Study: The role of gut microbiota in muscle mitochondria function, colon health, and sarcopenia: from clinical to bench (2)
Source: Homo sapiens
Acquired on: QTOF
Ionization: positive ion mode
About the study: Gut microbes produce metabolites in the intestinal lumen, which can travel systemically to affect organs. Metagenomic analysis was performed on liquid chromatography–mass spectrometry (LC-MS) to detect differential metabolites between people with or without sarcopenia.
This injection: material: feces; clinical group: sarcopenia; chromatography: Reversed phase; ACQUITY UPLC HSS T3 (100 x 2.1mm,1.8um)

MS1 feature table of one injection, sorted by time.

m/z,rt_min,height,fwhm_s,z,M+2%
842.3,5.52,5.5e2,3,1,-
843.0,5.52,4.7e2,2,-,-
673.2,5.52,4.3e2,2,-,-
844.2,5.52,4.1e2,2,-,-
673.8,5.52,3.9e2,3,-,-
665.0,5.52,3.5e2,3,-,-
678.7,5.52,3.3e2,3,-,-
848.3,5.53,1.9e3,2,1,-
848.5,5.53,1.8e3,3,1,-
850.0,5.53,1.6e3,3,1,26
848.8,5.53,1.4e3,3,-,-
683.3,5.53,1.2e3,3,1,-
692.0,5.53,1.1e3,3,1,30
837.0,5.53,1.1e3,4,1,-
684.2,5.53,8.9e2,3,-,-
682.4,5.53,8.7e2,2,-,-
682.2,5.53,8.6e2,3,-,-
850.3,5.53,8.6e2,3,1,-
683.6,5.53,8.3e2,2,1,-
684.0,5.53,7.0e2,3,-,-
854.7,5.53,6.7e2,2,1,-
854.9,5.53,6.7e2,3,-,-
673.4,5.53,6.0e2,3,-,-
853.8,5.53,6.0e2,2,-,-
682.0,5.53,5.5e2,2,1,-
854.0,5.53,4.9e2,2,-,-
692.8,5.53,4.9e2,4,-,-
687.4,5.53,4.7e2,2,-,-
687.6,5.53,4.1e2,2,-,-
696.1,5.53,3.2e2,2,-,-
861.0,5.54,1.7e3,3,1,22
848.0,5.54,1.2e3,3,1,-
859.8,5.54,1.2e3,3,-,-
683.4,5.54,1.2e3,3,1,-
861.3,5.54,8.9e2,3,1,-
864.8,5.54,7.9e2,3,1,-
691.3,5.54,7.8e2,3,-,-
864.5,5.54,7.6e2,3,-,-
865.8,5.54,7.4e2,3,1,-
853.5,5.54,7.3e2,3,1,-
865.0,5.54,5.8e2,2,1,-
691.4,5.54,5.3e2,3,-,-
690.9,5.54,4.8e2,3,-,-
682.6,5.54,4.5e2,2,-,-
696.3,5.54,4.1e2,2,-,-
694.0,5.54,3.9e2,2,-,-
871.3,5.55,1.9e3,3,1,28
872.0,5.55,1.5e3,3,1,29
701.0,5.55,1.5e3,3,1,28
692.3,5.55,1.2e3,3,1,28
709.5,5.55,1.2e3,3,1,-
870.8,5.55,1.2e3,3,-,-
859.0,5.55,1.1e3,3,1,-
691.0,5.55,1.1e3,2,1,-
701.8,5.55,1.1e3,3,1,-
699.8,5.55,9.5e2,3,-,-
872.3,5.55,9.4e2,3,1,-
692.5,5.55,8.3e2,3,-,-
700.0,5.55,8.3e2,3,-,-
876.8,5.55,7.4e2,3,-,-
701.6,5.55,6.5e2,3,1,-
700.2,5.55,6.4e2,3,-,-
875.8,5.55,6.2e2,3,1,-
875.3,5.55,5.2e2,2,-,-
699.6,5.55,4.7e2,2,-,-
704.9,5.55,3.6e2,2,-,-
83.0,5.55,2.6e2,3,-,-
870.5,5.56,1.9e3,3,-,-
870.3,5.56,1.8e3,3,1,-
700.8,5.56,1.5e3,3,1,27
709.7,5.56,1.3e3,3,1,-
710.7,5.56,1.2e3,3,1,-
709.9,5.56,1.2e3,3,1,-
870.1,5.56,1.1e3,3,1,-
883.3,5.56,9.3e2,3,1,-
701.2,5.56,8.3e2,3,-,-
875.5,5.56,7.6e2,3,1,-
700.6,5.56,7.5e2,3,-,-
692.9,5.56,6.5e2,3,1,-
877.0,5.56,6.5e2,3,-,-
886.6,5.56,6.1e2,2,1,-
876.0,5.56,5.6e2,2,-,-
701.4,5.56,5.5e2,2,1,-
713.8,5.56,5.5e2,2,-,-
888.3,5.56,4.9e2,2,-,-
881.5,5.57,1.9e3,3,1,-
881.3,5.57,1.8e3,3,1,-
718.6,5.57,1.6e3,3,1,27
883.0,5.57,1.4e3,3,1,-
881.0,5.57,1.2e3,3,1,-
881.8,5.57,1.2e3,3,-,-
708.7,5.57,1.0e3,3,1,-
710.1,5.57,9.3e2,3,-,-
718.8,5.57,9.1e2,3,1,-
708.9,5.57,8.1e2,3,-,-
886.8,5.57,6.8e2,3,1,-
899.0,5.57,6.6e2,4,-,-
719.3,5.57,6.4e2,3,1,-
887.8,5.57,6.3e2,3,-,-
709.1,5.57,6.2e2,3,-,-
